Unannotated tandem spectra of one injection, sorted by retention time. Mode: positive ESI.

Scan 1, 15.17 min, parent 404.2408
m=404.2416 h=100
m=359.1216 h=8
m=349.1603 h=2
m=343.0475 h=3
m=328.3396 h=3
m=321.1988 h=7
m=319.7693 h=2
m=319.1953 h=4
m=318.1760 h=9
m=317.1732 h=30
m=309.1646 h=7
m=308.2505 h=7
m=279.8260 h=3
m=251.1260 h=6
m=250.8144 h=3
m=235.2804 h=4
m=177.0864 h=5
m=175.0726 h=10
m=166.9717 h=8
m=157.0854 h=8
m=147.1180 h=6
m=136.0633 h=11
m=118.0840 h=2
m=111.0613 h=9
m=110.0583 h=17
m=108.0937 h=15
m=97.0085 h=4
m=80.0231 h=4

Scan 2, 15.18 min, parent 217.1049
m=217.1049 h=92
m=200.2419 h=5
m=200.1982 h=51
m=163.0413 h=29
m=159.1720 h=3
m=159.1150 h=35
m=152.9754 h=22
m=136.9887 h=3
m=136.9309 h=69
m=115.0037 h=100
m=111.0904 h=3
m=111.0433 h=61
m=100.1095 h=6

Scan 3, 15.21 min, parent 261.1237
m=243.1355 h=18
m=200.1968 h=28
m=194.9718 h=40
m=186.1102 h=6
m=179.0196 h=4
m=178.9589 h=100
m=101.0325 h=4
m=100.9886 h=54
m=93.0685 h=50
m=84.9574 h=21
m=69.0324 h=68

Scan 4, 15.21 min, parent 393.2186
m=393.2173 h=100
m=365.2541 h=5
m=364.2232 h=6
m=328.2124 h=5
m=321.1631 h=2
m=320.9169 h=2
m=320.8948 h=2
m=320.8490 h=28
m=319.1873 h=16
m=314.2150 h=3
m=292.9942 h=11
m=281.1365 h=13
m=278.9088 h=9
m=272.0150 h=2
m=271.9663 h=23
m=261.1484 h=14
m=251.7310 h=5
m=237.1127 h=7
m=231.1766 h=4
m=217.2245 h=3
m=214.8907 h=3
m=184.9414 h=2
m=184.8868 h=28
m=178.9749 h=3
m=147.0411 h=7
m=107.9642 h=12
m=89.0916 h=2
m=85.8703 h=5

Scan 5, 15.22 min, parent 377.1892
m=348.2035 h=7
m=347.2120 h=28
m=333.1859 h=25
m=332.3329 h=10
m=330.9474 h=18
m=324.2169 h=28
m=294.8433 h=28
m=293.1921 h=10
m=293.1352 h=100
m=292.9119 h=18
m=267.8741 h=15
m=251.0657 h=36
m=237.1123 h=47
m=236.0849 h=17
m=233.7601 h=6
m=214.9178 h=22
m=205.0954 h=9
m=186.1019 h=7
m=133.0845 h=39
m=111.0798 h=14
m=90.9753 h=38
m=89.0599 h=59
m=80.9475 h=46

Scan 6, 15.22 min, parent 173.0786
m=161.1164 h=2
m=146.1348 h=3
m=146.0834 h=100
m=118.0635 h=7
m=106.8936 h=2
m=96.9598 h=6
m=85.9457 h=10

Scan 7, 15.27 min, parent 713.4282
m=713.4294 h=100
m=681.2137 h=16
m=670.6820 h=4
m=640.7873 h=2
m=627.1469 h=2
m=621.8411 h=5
m=611.2345 h=23
m=603.0944 h=2
m=582.6857 h=3
m=578.9634 h=7
m=565.3564 h=1
m=564.9671 h=2
m=539.6895 h=6
m=509.0328 h=3
m=464.7448 h=3
m=462.7697 h=8
m=461.9160 h=6
m=453.0669 h=10
m=449.9899 h=3
m=448.8916 h=5
m=441.0694 h=7
m=441.0039 h=3
m=424.8928 h=5
m=311.2259 h=2
m=291.7599 h=7
m=290.7864 h=7
m=227.0223 h=2
m=226.9537 h=22
m=215.2172 h=4
m=211.1887 h=1
m=211.1176 h=29
m=129.1004 h=12
m=110.0851 h=2
m=86.0970 h=16

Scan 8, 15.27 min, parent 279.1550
m=279.1553 h=22
m=266.1510 h=15
m=239.0943 h=14
m=239.0471 h=12
m=221.2664 h=10
m=221.1755 h=3
m=221.1125 h=54
m=217.8618 h=41
m=203.1063 h=28
m=202.2307 h=10
m=188.1417 h=27
m=163.0701 h=16
m=158.8914 h=13
m=155.1014 h=20
m=145.0151 h=27
m=139.1104 h=9
m=139.0365 h=21
m=131.0063 h=10
m=125.8290 h=6
m=123.0414 h=27
m=119.0406 h=6
m=101.0612 h=27
m=85.0465 h=5
m=85.0279 h=33
m=83.0831 h=39
m=82.9591 h=4
m=82.9430 h=23
m=80.9897 h=4
m=80.9770 h=8
m=80.9472 h=85
m=71.0756 h=5
m=71.0486 h=45
m=66.0558 h=5
m=66.0099 h=100
m=62.0337 h=7

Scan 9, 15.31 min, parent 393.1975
m=378.3160 h=88
m=377.8217 h=8
m=375.2136 h=44
m=368.1370 h=19
m=361.2001 h=81
m=359.2154 h=90
m=347.1735 h=14
m=339.1877 h=63
m=337.2456 h=100
m=336.8225 h=36
m=332.3538 h=16
m=329.1668 h=59
m=325.1333 h=22
m=319.1832 h=21
m=309.1431 h=23
m=300.8431 h=36
m=292.1705 h=38
m=290.1653 h=28
m=271.2837 h=18
m=261.1067 h=19
m=260.8990 h=15
m=251.1245 h=34
m=232.9741 h=85
m=209.1478 h=33
m=209.0257 h=49
m=187.0898 h=15
m=133.1190 h=10
m=133.0847 h=91
m=110.0569 h=70
m=101.0612 h=50
m=93.0693 h=8
m=93.0311 h=90
m=89.9675 h=42
m=87.0316 h=10
m=80.9467 h=45

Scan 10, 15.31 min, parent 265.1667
m=221.2043 h=13
m=220.9251 h=28
m=220.0712 h=22
m=208.9079 h=33
m=208.1913 h=5
m=208.1392 h=100
m=201.9440 h=4
m=201.9252 h=4
m=201.8858 h=79
m=188.0819 h=37
m=136.9214 h=35
m=104.9089 h=40
m=91.0213 h=4
m=90.9779 h=73
m=84.9595 h=31
m=70.0997 h=8
m=70.0656 h=85

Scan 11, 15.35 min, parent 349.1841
m=349.1848 h=100
m=341.3318 h=6
m=334.2417 h=12
m=332.1945 h=4
m=331.1136 h=4
m=319.1866 h=6
m=317.1721 h=21
m=316.1298 h=12
m=307.0448 h=4
m=274.1737 h=3
m=263.0810 h=26
m=252.2042 h=1
m=252.1634 h=3
m=252.1301 h=16
m=221.1131 h=25
m=206.0608 h=14
m=147.0750 h=3
m=139.0748 h=5
m=80.9480 h=12

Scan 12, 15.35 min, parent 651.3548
m=651.3545 h=100
m=648.9402 h=3
m=643.2297 h=12
m=609.8859 h=4
m=608.7899 h=7
m=607.9984 h=4
m=593.9796 h=3
m=591.3793 h=5
m=576.7538 h=7
m=575.6743 h=7
m=570.3400 h=5
m=562.9589 h=5
m=556.8525 h=5
m=551.6674 h=4
m=548.7052 h=3
m=538.9448 h=4
m=538.7287 h=5
m=536.8660 h=10
m=515.1693 h=3
m=499.8117 h=3
m=498.7645 h=9
m=462.9779 h=18
m=455.8725 h=10
m=450.8352 h=11
m=448.0599 h=3
m=447.0597 h=13
m=378.8388 h=16
m=347.1822 h=5
m=324.0517 h=9
m=279.9714 h=4
m=245.1899 h=5
m=244.9395 h=9
m=229.0768 h=8
m=211.1424 h=10
m=129.8325 h=3
m=86.0956 h=11

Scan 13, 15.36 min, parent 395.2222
m=382.0510 h=31
m=380.0777 h=3
m=379.9207 h=6
m=377.2805 h=3
m=377.2262 h=26
m=368.2064 h=15
m=362.1823 h=30
m=339.2336 h=39
m=315.0844 h=5
m=315.0335 h=64
m=306.2582 h=55
m=297.1829 h=21
m=295.1194 h=26
m=290.9680 h=13
m=244.2594 h=3
m=244.1835 h=92
m=232.9221 h=36
m=216.1842 h=4
m=216.1215 h=74
m=215.9630 h=2
m=215.9161 h=13
m=215.8903 h=44
m=193.0800 h=15
m=193.0655 h=9
m=174.0697 h=100
m=141.9972 h=9
m=139.9118 h=27

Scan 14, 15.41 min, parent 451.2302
m=451.2268 h=100
m=448.4207 h=12
m=435.2296 h=21
m=419.2006 h=16
m=417.2627 h=8
m=413.1713 h=19
m=395.1661 h=41
m=376.2164 h=32
m=350.8317 h=11
m=321.2163 h=19
m=318.1823 h=31
m=318.0669 h=13
m=315.1504 h=10
m=296.8590 h=51
m=287.1445 h=32
m=284.1373 h=26
m=283.0820 h=22
m=271.9474 h=13
m=263.1574 h=21
m=237.1102 h=46
m=234.1180 h=29
m=225.1102 h=15
m=225.0488 h=16
m=223.0940 h=17
m=213.1477 h=36
m=184.1649 h=8
m=184.1318 h=42
m=182.0618 h=11
m=156.0513 h=5
m=155.9821 h=30

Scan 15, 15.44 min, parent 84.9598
m=80.8865 h=100

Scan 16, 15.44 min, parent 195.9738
m=195.9737 h=60
m=179.9550 h=22
m=176.0344 h=4
m=175.9969 h=40
m=165.9919 h=39
m=155.1894 h=3
m=148.0055 h=15
m=136.9697 h=18
m=136.0008 h=6
m=135.9880 h=12
m=134.0363 h=4
m=132.9946 h=38
m=132.0621 h=2
m=132.0123 h=82
m=129.9956 h=14
m=120.9299 h=23
m=120.0007 h=3
m=119.9429 h=100
m=116.0488 h=24
m=97.9672 h=10
m=94.9652 h=24
m=80.9469 h=31

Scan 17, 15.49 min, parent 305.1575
m=305.1564 h=100
m=280.3516 h=5
m=271.0086 h=2
m=270.0722 h=10
m=256.0569 h=20
m=252.0345 h=21
m=250.2098 h=3
m=250.1406 h=29
m=246.9513 h=7
m=238.0486 h=6
m=233.2105 h=2
m=233.1460 h=27
m=217.8930 h=3
m=211.1468 h=11
m=205.9709 h=2
m=204.9088 h=8
m=204.8594 h=3
m=201.9901 h=10
m=199.1898 h=2
m=178.0953 h=14
m=172.9478 h=5
m=158.8627 h=1
m=150.0219 h=9
m=119.0895 h=3
m=108.0802 h=15
m=91.0585 h=6
m=91.0088 h=2
m=90.9759 h=36
m=84.9598 h=8
m=69.0713 h=16

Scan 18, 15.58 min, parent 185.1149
m=155.9862 h=16
m=141.9051 h=13
m=131.1616 h=51
m=130.1579 h=100
m=125.8441 h=17
m=124.9635 h=3
m=100.9525 h=33
m=98.9613 h=43
m=84.0279 h=53
m=81.0673 h=40
m=67.0148 h=10
m=61.9636 h=3
m=61.9370 h=27

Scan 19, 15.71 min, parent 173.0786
m=160.0935 h=44
m=147.0862 h=100
m=146.1859 h=4
m=146.0807 h=34
m=122.9426 h=6
m=119.0991 h=3
m=119.0589 h=49
m=97.0009 h=2
m=96.9602 h=37
m=91.0163 h=3
m=90.9746 h=45
m=90.9213 h=10
m=90.9043 h=48
m=86.9959 h=3
m=86.9522 h=37
m=73.9914 h=3
m=73.9442 h=72

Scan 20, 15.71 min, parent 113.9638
m=106.3388 h=16
m=94.8191 h=3
m=72.9357 h=64
m=70.1096 h=3
m=70.0849 h=11
m=70.0633 h=100

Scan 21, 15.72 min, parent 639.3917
m=639.3899 h=100
m=637.7801 h=7
m=624.2509 h=21
m=623.7365 h=13
m=612.3462 h=6
m=609.1183 h=22
m=605.3407 h=9
m=596.7086 h=63
m=579.2894 h=7
m=574.8398 h=31
m=573.6302 h=10
m=557.8948 h=6
m=546.7589 h=14
m=529.8596 h=4
m=528.1189 h=17
m=527.7607 h=4
m=506.9656 h=8
m=506.6679 h=4
m=504.7131 h=20
m=488.7535 h=33
m=487.8299 h=13
m=473.0845 h=13
m=470.0713 h=8
m=458.9918 h=19
m=440.7917 h=10
m=437.7871 h=19
m=428.6507 h=15
m=405.8480 h=19
m=333.2619 h=12
m=308.9708 h=16
m=288.9167 h=52
m=255.2983 h=16
m=255.2706 h=9
m=249.1049 h=5
m=248.1651 h=3
m=60.0048 h=5

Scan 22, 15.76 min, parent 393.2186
m=393.2140 h=100
m=377.2809 h=6
m=377.2253 h=83
m=376.2099 h=39
m=375.1775 h=13
m=363.2623 h=5
m=363.2134 h=32
m=327.2740 h=8
m=319.1881 h=38
m=308.9770 h=4
m=308.9503 h=3
m=308.9030 h=39
m=291.2056 h=25
m=275.1963 h=3
m=275.1620 h=24
m=263.7443 h=6
m=239.7493 h=29
m=235.1711 h=4
m=235.1289 h=37
m=219.1001 h=38
m=217.0906 h=16
m=211.1000 h=17
m=202.1215 h=23
m=178.0885 h=39
m=115.1112 h=4
m=115.0872 h=19
m=99.0439 h=47
m=80.9492 h=11
m=80.0224 h=4

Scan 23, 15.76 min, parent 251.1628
m=242.7869 h=5
m=221.1107 h=47
m=157.9478 h=7
m=125.1183 h=6
m=125.0921 h=11
m=125.0595 h=100
m=99.0483 h=22
m=95.0812 h=52
m=71.0575 h=12
m=71.0453 h=23

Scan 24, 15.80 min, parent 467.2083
m=467.2086 h=100
m=450.7443 h=22
m=435.2561 h=38
m=435.2147 h=14
m=434.2454 h=20
m=412.8557 h=24
m=411.1626 h=24
m=403.2068 h=12
m=378.7658 h=22
m=353.1927 h=32
m=333.8661 h=19
m=319.1817 h=22
m=312.8815 h=27
m=310.1729 h=16
m=306.8587 h=16
m=302.7533 h=21
m=286.8824 h=12
m=269.8436 h=14
m=263.0867 h=29
m=235.0923 h=17
m=221.1372 h=39
m=217.1214 h=35
m=217.0791 h=22
m=185.0278 h=18
m=89.0598 h=25
m=64.9771 h=37

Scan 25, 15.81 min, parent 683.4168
m=683.4167 h=100
m=680.6927 h=1
m=668.2245 h=1
m=668.1031 h=14
m=665.3857 h=5
m=630.9832 h=2
m=629.3798 h=2
m=617.0550 h=2
m=616.7866 h=15
m=604.3497 h=14
m=599.7634 h=10
m=571.7479 h=13
m=508.8317 h=1
m=501.1854 h=4
m=499.2157 h=3
m=481.8312 h=8
m=462.9958 h=6
m=445.3005 h=10
m=438.8769 h=5
m=432.8450 h=11
m=423.2189 h=4
m=422.8723 h=3
m=410.7953 h=6
m=288.9182 h=6
m=278.8889 h=6
m=276.9805 h=1
m=276.9525 h=2
m=276.9202 h=8
m=271.0402 h=3
m=219.1222 h=11
m=189.0085 h=15
m=158.9609 h=15
m=156.1258 h=4
m=89.0601 h=7

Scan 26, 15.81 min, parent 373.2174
m=373.2184 h=100
m=368.7850 h=14
m=363.0044 h=3
m=318.9444 h=3
m=318.8991 h=18
m=291.1787 h=2
m=291.1094 h=40
m=286.0580 h=4
m=285.8220 h=8
m=275.1684 h=20
m=149.0954 h=27
m=106.9511 h=33
m=80.9472 h=25

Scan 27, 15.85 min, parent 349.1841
m=349.1856 h=100
m=331.1867 h=4
m=315.1839 h=4
m=305.3463 h=3
m=305.2915 h=21
m=289.1385 h=3
m=278.9352 h=2
m=275.1225 h=25
m=271.2156 h=9
m=271.0007 h=16
m=270.9400 h=2
m=233.1447 h=2
m=233.1161 h=9
m=224.8309 h=5
m=219.0935 h=12
m=215.1445 h=13
m=214.1620 h=2
m=211.0918 h=6
m=209.1494 h=24
m=191.0645 h=6
m=165.0261 h=9
m=163.8831 h=5
m=162.0586 h=37
m=160.1707 h=4
m=160.1300 h=38
m=153.1013 h=2
m=153.0517 h=52
m=135.0394 h=17
m=122.0798 h=16
m=121.9296 h=9
m=101.1095 h=1
m=101.0571 h=19

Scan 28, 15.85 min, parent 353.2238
m=353.2264 h=20
m=335.2195 h=19
m=323.2108 h=21
m=322.8594 h=6
m=322.2079 h=54
m=322.1646 h=13
m=321.9978 h=6
m=321.2021 h=100
m=321.1289 h=14
m=319.9579 h=7
m=312.2131 h=5
m=312.1412 h=66
m=307.1663 h=12
m=307.1500 h=24
m=282.8389 h=20
m=249.2038 h=12
m=233.9248 h=5
m=233.8573 h=68
m=227.0486 h=18
m=221.0463 h=55
m=210.2129 h=4
m=203.1132 h=5
m=179.1954 h=5
m=90.9767 h=10
m=82.9441 h=32

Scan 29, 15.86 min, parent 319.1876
m=319.1856 h=71
m=310.8384 h=11
m=304.8928 h=6
m=304.2796 h=5
m=303.2366 h=4
m=303.2063 h=8
m=303.1606 h=64
m=279.7953 h=21
m=256.9353 h=2
m=250.8069 h=45
m=247.1594 h=5
m=228.2238 h=4
m=228.1770 h=40
m=214.9459 h=2
m=208.1955 h=4
m=208.1385 h=49
m=198.1357 h=7
m=198.1123 h=28
m=192.9584 h=6
m=184.8870 h=60
m=183.1750 h=46
m=182.1142 h=6
m=182.0765 h=59
m=146.0346 h=12
m=135.1159 h=30
m=91.0894 h=3
m=91.0511 h=54
m=88.8986 h=33
m=88.0211 h=30
m=84.9599 h=69
m=74.1066 h=2
m=74.0610 h=100

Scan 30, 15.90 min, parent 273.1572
m=231.8698 h=21
m=228.9028 h=42
m=222.9723 h=11
m=217.0795 h=12
m=199.1470 h=20
m=186.9250 h=27
m=181.9007 h=3
m=158.9526 h=4
m=158.8892 h=80
m=139.9001 h=24
m=90.9756 h=75
m=84.9965 h=5
m=84.9613 h=100
m=84.0562 h=69

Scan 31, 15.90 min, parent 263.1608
m=226.9746 h=8
m=226.9373 h=43
m=181.1894 h=12
m=174.0667 h=79
m=151.9541 h=12
m=151.9215 h=71
m=144.0465 h=82
m=135.0779 h=49
m=133.0623 h=21
m=119.0836 h=49
m=106.0629 h=100
m=83.0845 h=77

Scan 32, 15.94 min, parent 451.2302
m=451.2299 h=100
m=437.2338 h=4
m=434.2137 h=2
m=433.5051 h=3
m=433.2453 h=4
m=388.7830 h=4
m=377.1936 h=2
m=375.1788 h=6
m=368.1427 h=5
m=356.2320 h=2
m=349.1624 h=3
m=283.9757 h=6
m=279.0970 h=3
m=277.1369 h=6
m=276.1487 h=2
m=267.0940 h=1
m=261.1273 h=3
m=252.1232 h=4
m=226.9501 h=4
m=226.8942 h=5
m=218.1052 h=4
m=217.0791 h=4
m=195.0977 h=6
m=177.1248 h=5
m=163.0931 h=3
m=148.1062 h=2
m=123.0420 h=5
m=103.0785 h=6
m=101.0949 h=3
m=90.9748 h=5
m=89.0574 h=5
m=81.0694 h=4
m=80.9481 h=6
m=67.0139 h=3

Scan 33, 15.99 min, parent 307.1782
m=277.1481 h=44
m=257.1167 h=57
m=251.1279 h=11
m=242.8613 h=34
m=242.2496 h=34
m=231.9402 h=59
m=202.1776 h=23
m=193.1259 h=4
m=193.0812 h=57
m=177.1044 h=22
m=167.1003 h=4
m=167.0645 h=38
m=109.0620 h=16
m=91.0230 h=3
m=91.0129 h=6
m=90.9781 h=100
m=88.0747 h=30
m=82.9461 h=54

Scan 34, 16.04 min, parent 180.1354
m=138.9633 h=12
m=123.0842 h=4
m=123.0429 h=62
m=122.0975 h=20
m=100.9801 h=3
m=98.0098 h=3
m=97.9685 h=100
m=96.9620 h=3
m=96.9384 h=27
m=94.9434 h=12
m=91.9788 h=25

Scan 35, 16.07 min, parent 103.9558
m=88.5408 h=5
m=64.9271 h=100
m=64.4130 h=13
m=63.5799 h=19

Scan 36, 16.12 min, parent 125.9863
m=107.0049 h=3
m=99.0560 h=3
m=96.9627 h=19
m=86.9528 h=25
m=85.9864 h=4
m=85.9622 h=29
m=85.0726 h=7
m=84.9601 h=100
m=62.9871 h=3

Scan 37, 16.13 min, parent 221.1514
m=179.0856 h=11
m=159.1197 h=9
m=150.0273 h=13
m=149.0739 h=3
m=149.0227 h=100
m=142.0139 h=3
m=98.0720 h=3
m=97.9442 h=10
m=96.9367 h=17
m=93.9742 h=12

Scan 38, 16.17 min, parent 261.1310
m=261.1308 h=100
m=243.2461 h=8
m=232.0244 h=3
m=220.1671 h=4
m=205.1743 h=1
m=205.1188 h=9
m=201.9989 h=1
m=201.2044 h=8
m=130.0876 h=5
m=113.0685 h=1
m=113.0217 h=7
m=109.1034 h=7
m=107.0447 h=8
m=86.1037 h=9
m=85.0696 h=3
m=83.1095 h=2
m=83.0871 h=15
m=81.1056 h=1
m=81.0667 h=12
m=74.0609 h=1

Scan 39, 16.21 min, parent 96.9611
m=87.0056 h=5
m=86.9583 h=100
m=69.0552 h=5
m=69.0324 h=46

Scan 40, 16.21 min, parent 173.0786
m=160.0988 h=38
m=146.1163 h=7
m=146.0829 h=100
m=96.9606 h=15
m=91.0547 h=26
m=73.0302 h=4
m=73.0213 h=10

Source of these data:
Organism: Homo sapiens
Mass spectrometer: 6540 Q-TOF LC/MS
Run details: time: 16 h; material: MAIT cells (CD161+ TCR Va7.2+), intracellular extract; treatment: anti-CD3/CD28 antibodies
Project: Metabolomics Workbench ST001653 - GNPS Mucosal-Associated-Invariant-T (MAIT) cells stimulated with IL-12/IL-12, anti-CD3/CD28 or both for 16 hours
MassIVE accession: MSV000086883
